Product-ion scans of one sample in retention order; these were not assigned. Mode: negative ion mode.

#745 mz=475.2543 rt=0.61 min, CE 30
426.9801 (52), 234.8512 (54), 61.9884 (78), 59.0139 (100)

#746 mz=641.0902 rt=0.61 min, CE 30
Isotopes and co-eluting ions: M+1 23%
624.6703 (76), 561.1830 (75), 94.9971 (100)

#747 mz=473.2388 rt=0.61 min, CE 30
456.8003 (46), 239.7569 (41), 145.1178 (45), 103.0122 (51), 59.0138 (100)

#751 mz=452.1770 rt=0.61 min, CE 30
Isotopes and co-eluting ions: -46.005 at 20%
207.4526 (30), 118.2221 (26), 76.3661 (27), 75.7755 (29), 61.9884 (100)

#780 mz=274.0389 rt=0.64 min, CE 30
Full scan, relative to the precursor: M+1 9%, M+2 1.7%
274.0390 (100), 211.4180 (3), 59.0139 (4), 58.7754 (3), 54.2461 (3)

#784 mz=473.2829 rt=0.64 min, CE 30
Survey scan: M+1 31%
473.2829 (100), 381.1918 (1), 61.9883 (2), 59.0138 (25)

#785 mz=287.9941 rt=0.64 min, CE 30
82.8661 (11), 59.6683 (13), 59.4018 (11), 59.3755 (12), 59.0138 (100), 54.2040 (12)

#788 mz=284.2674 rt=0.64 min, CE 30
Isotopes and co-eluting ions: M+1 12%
284.2674 (100), 70.9031 (7), 61.9883 (12), 59.0139 (30)

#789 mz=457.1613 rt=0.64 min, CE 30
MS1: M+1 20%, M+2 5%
136.0402 (100), 59.0138 (23)

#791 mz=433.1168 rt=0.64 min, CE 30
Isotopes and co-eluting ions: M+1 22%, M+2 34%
284.9765 (69), 238.8417 (29), 61.9883 (50), 59.0138 (100)

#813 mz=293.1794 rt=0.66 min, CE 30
293.1789 (100), 280.8675 (11), 193.1593 (16), 110.0089 (13), 59.0139 (21)

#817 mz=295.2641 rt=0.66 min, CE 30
295.2623 (100), 143.0246 (13), 134.0478 (13), 67.9062 (12), 61.9886 (16), 59.0137 (15)

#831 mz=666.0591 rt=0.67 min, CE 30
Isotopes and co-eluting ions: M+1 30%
666.0618 (100), 331.5252 (9), 213.0005 (8), 150.3512 (8), 139.6761 (8), 125.5434 (8)

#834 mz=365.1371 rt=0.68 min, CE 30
301.0222 (75), 149.1655 (67), 61.9883 (100), 59.0138 (90)

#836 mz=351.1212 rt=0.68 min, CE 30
272.4076 (43), 119.9472 (48), 86.3088 (43), 68.5770 (55), 66.5752 (45), 61.9883 (100), 59.7895 (46), 56.6835 (54)

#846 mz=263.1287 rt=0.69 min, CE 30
263.1306 (66), 196.1652 (43), 193.1242 (56), 87.0452 (100), 61.9883 (99), 59.0138 (98), 53.0559 (42)

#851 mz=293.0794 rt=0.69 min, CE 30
193.1602 (62), 172.0803 (41), 119.9469 (89), 92.9278 (53), 82.0894 (41), 61.9883 (100), 59.0137 (86), 52.0166 (40)

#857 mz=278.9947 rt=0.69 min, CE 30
221.0808 (70), 147.8331 (50), 115.0393 (57), 71.0137 (56), 59.0136 (100)

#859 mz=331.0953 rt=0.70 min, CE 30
189.6919 (10), 121.6473 (13), 75.3980 (11), 61.9882 (18), 59.0138 (100)

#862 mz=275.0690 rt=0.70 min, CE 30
269.3509 (27), 87.6881 (24), 59.0139 (100), 55.2830 (25)

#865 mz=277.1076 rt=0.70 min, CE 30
277.1106 (100), 233.1556 (82), 205.1605 (91), 97.0296 (77), 89.0574 (41), 61.9884 (89), 59.0138 (98)

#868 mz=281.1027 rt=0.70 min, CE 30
156.8658 (40), 116.9725 (100), 61.9882 (46)

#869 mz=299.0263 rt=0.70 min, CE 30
283.9981 (61), 193.0637 (27), 192.1440 (35), 99.0090 (100), 59.0138 (32)

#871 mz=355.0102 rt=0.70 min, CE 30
299.0272 (58), 99.0463 (43), 61.9886 (65), 59.0138 (100)

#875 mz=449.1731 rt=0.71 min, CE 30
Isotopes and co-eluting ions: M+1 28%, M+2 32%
70.1043 (80), 61.9886 (100), 56.9603 (85)

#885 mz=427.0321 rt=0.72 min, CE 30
299.0273 (100), 115.0397 (41), 112.9855 (37), 59.0140 (58)

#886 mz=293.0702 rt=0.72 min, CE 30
293.0708 (100), 193.1599 (13), 59.0138 (22), 52.9777 (11)

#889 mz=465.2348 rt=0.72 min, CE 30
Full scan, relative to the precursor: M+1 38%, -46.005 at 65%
465.2358 (100), 333.1940 (23), 314.7039 (8), 221.0831 (16), 220.0863 (8), 162.8547 (8), 103.9583 (8), 89.1115 (9), 63.9349 (8), 61.9883 (12), 51.0356 (9)

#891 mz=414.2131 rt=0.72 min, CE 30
336.2691 (14), 194.1603 (13), 99.0088 (100), 59.0138 (22)

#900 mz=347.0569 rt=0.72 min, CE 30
265.1484 (23), 259.6248 (14), 159.3166 (14), 109.6937 (15), 97.0664 (15), 93.7589 (15), 59.0138 (100)

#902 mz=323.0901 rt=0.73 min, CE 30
265.4053 (48), 59.0138 (100), 52.4608 (45)

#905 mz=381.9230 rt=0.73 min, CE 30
213.0925 (52), 167.9133 (47), 112.9862 (44), 98.0763 (48), 83.9635 (51), 61.9882 (100)

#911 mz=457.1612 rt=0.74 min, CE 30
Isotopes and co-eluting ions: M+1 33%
218.4536 (4), 195.4946 (5), 136.0403 (100), 78.3957 (4), 72.3706 (4), 71.8067 (4), 62.4587 (4), 59.0138 (24)

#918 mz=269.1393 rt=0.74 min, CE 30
269.1381 (100), 59.0138 (58)

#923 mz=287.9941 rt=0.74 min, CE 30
200.9644 (12), 59.0138 (100)

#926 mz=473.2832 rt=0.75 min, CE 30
473.2832 (3), 59.0138 (100)

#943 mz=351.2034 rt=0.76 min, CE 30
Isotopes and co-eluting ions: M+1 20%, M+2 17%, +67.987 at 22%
351.2039 (100), 230.1724 (4), 176.7928 (4), 106.1292 (5), 88.8985 (5), 74.0246 (5), 59.0139 (9)

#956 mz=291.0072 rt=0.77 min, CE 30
247.0884 (43), 150.0400 (19), 141.0166 (29), 127.0016 (51), 67.9040 (18), 59.0138 (100)

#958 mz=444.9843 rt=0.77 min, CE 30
443.0851 (21), 130.6144 (19), 116.9718 (25), 65.4803 (20), 59.0139 (100)

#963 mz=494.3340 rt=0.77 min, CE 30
494.3332 (100), 221.0824 (19), 200.9901 (16), 61.9882 (24)

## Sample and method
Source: Caenorhabditis elegans
Mass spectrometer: Thermo Orbitrap ID-X Tribrid
Medium: NGM plates with OP50, 51 mM NaCl
Material: whole worms (day 1 adults)
Time: day 1 adult
Method: negative mode lipidomics, C18
Genotype: osm-8(dr170) mutant
This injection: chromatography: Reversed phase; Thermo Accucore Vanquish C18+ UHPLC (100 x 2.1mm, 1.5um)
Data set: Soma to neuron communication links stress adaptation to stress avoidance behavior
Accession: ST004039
